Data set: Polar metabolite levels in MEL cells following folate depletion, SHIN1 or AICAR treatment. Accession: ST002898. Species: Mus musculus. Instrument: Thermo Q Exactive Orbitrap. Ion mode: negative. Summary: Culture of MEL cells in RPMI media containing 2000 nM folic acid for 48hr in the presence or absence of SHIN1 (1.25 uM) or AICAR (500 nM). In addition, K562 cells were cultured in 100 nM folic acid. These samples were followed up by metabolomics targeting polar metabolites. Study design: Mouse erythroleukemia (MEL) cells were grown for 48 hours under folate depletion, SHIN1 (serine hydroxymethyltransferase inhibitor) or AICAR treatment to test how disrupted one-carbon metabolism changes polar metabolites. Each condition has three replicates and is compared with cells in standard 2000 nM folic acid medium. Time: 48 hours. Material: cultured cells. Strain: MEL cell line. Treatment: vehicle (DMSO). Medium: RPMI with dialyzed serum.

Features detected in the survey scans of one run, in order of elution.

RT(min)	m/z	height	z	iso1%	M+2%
3.89	255.014	7.2e4	-	-	-
3.91	199.036	2.1e5	-	-	-
3.91	124.988	1.2e5	-	-	-
3.91	437.105	9.6e4	-	-	-
3.91	158.028	9.1e4	-	-	-
3.91	216.064	8.1e4	-	-	-
3.91	288.035	7.1e4	-	-	-
3.91	211.072	7.1e4	-	-	-
3.91	319.041	7.0e4	-	-	-
3.94	228.051	3.8e5	1	12	-
3.94	445.090	3.2e5	1	31	-
3.94	284.041	2.2e5	-	-	-
3.94	245.077	1.7e5	-	-	-
3.94	391.069	1.3e5	-	-	-
3.94	269.077	1.2e5	-	-	-
3.94	436.121	9.7e4	-	-	-
3.94	444.094	7.6e4	-	-	-
3.94	331.078	6.4e4	-	-	-
3.96	210.040	2.4e5	-	-	-
3.96	363.074	1.7e5	-	-	-
3.98	186.040	4.2e5	-	-	-
3.98	289.056	2.5e5	-	-	-
3.98	124.004	1.1e5	-	-	-
3.98	198.954	9.9e4	-	-	-
3.98	198.004	9.1e4	-	-	-
3.98	371.047	8.7e4	-	-	-
3.98	271.045	8.6e4	-	-	-
3.98	102.019	7.7e4	-	-	-
3.98	181.061	7.5e4	-	-	-
4.01	287.040	9.4e5	1	14	-
4.01	199.024	4.3e5	1	10	-
4.01	115.040	2.6e5	-	-	-
4.01	351.057	2.5e5	-	-	-
4.01	281.077	1.8e5	-	-	-
4.01	387.085	1.0e5	-	-	-
4.01	213.088	9.1e4	-	-	-
4.01	370.062	7.2e4	-	-	-
4.01	335.042	6.2e4	-	-	-
4.03	129.030	2.0e5	-	-	-
4.06	112.004	6.4e5	-	-	-
4.06	351.093	2.1e5	-	-	-
4.06	413.084	1.9e5	1	28	-
4.06	255.062	1.6e5	-	-	-
4.06	227.067	1.3e5	-	-	-
4.06	116.051	8.0e4	-	-	-
4.06	314.071	6.9e4	-	-	-
4.08	319.067	2.9e5	-	-	-
4.08	206.067	2.5e5	-	-	-
4.08	318.083	2.4e5	-	-	-
4.08	390.067	2.1e5	-	-	-
4.08	261.061	1.2e5	-	-	-
4.08	257.077	6.4e4	-	-	-
4.10	394.062	1.6e5	-	-	-
4.10	420.078	7.9e4	-	-	-
4.10	404.064	7.8e4	-	-	-
4.10	319.030	6.4e4	-	-	-
4.13	133.050	1.6e5	-	-	-
4.13	294.993	1.5e5	-	-	-
4.13	210.001	1.5e5	-	-	-
4.13	103.999	1.4e5	-	-	-
4.13	240.012	1.1e5	-	-	-
4.13	155.071	1.1e5	-	-	-
4.13	182.057	7.8e4	-	-	-
4.15	287.004	7.9e5	-	-	-
4.15	314.051	7.8e5	1	15	-
4.15	100.040	7.1e5	-	-	-
4.15	110.036	4.6e5	-	-	-
4.15	113.035	4.1e5	-	-	-
4.15	301.020	3.6e5	1	20	-
4.15	155.082	2.4e5	-	-	-
4.15	260.041	1.5e5	-	-	-
4.15	311.052	1.3e5	-	-	-
4.15	396.078	8.8e4	-	-	-
4.15	384.078	7.6e4	-	-	-
4.15	243.050	7.0e4	-	-	-
4.17	232.046	4.8e5	1	12	-
4.17	273.025	2.8e5	-	-	-
4.17	269.041	1.0e5	-	-	-
4.17	278.051	8.4e4	-	-	-
4.17	75.000	6.9e4	-	-	-
4.20	331.030	6.5e5	1	13	-
4.20	429.078	4.3e5	1	22	-
4.20	271.057	3.6e5	1	13	-
4.20	274.056	2.7e5	-	-	-
4.20	157.014	2.7e5	-	-	-
4.20	159.041	2.4e5	-	-	-
4.20	399.068	2.1e5	1	44	-
4.20	438.105	1.7e5	-	-	-
4.20	289.067	1.7e5	-	-	-
4.20	236.004	1.6e5	-	-	-
4.20	327.083	1.1e5	-	-	-
4.20	507.113	1.1e5	-	-	-
4.20	257.041	8.0e4	-	-	-
4.20	97.040	7.7e4	-	-	-
4.20	521.125	7.1e4	-	-	-
4.20	183.085	7.1e4	-	-	-
4.20	125.024	6.1e4	-	-	-
4.22	331.049	1.9e5	-	-	-
4.22	365.090	8.8e4	-	-	-
4.22	344.098	7.3e4	-	-	-
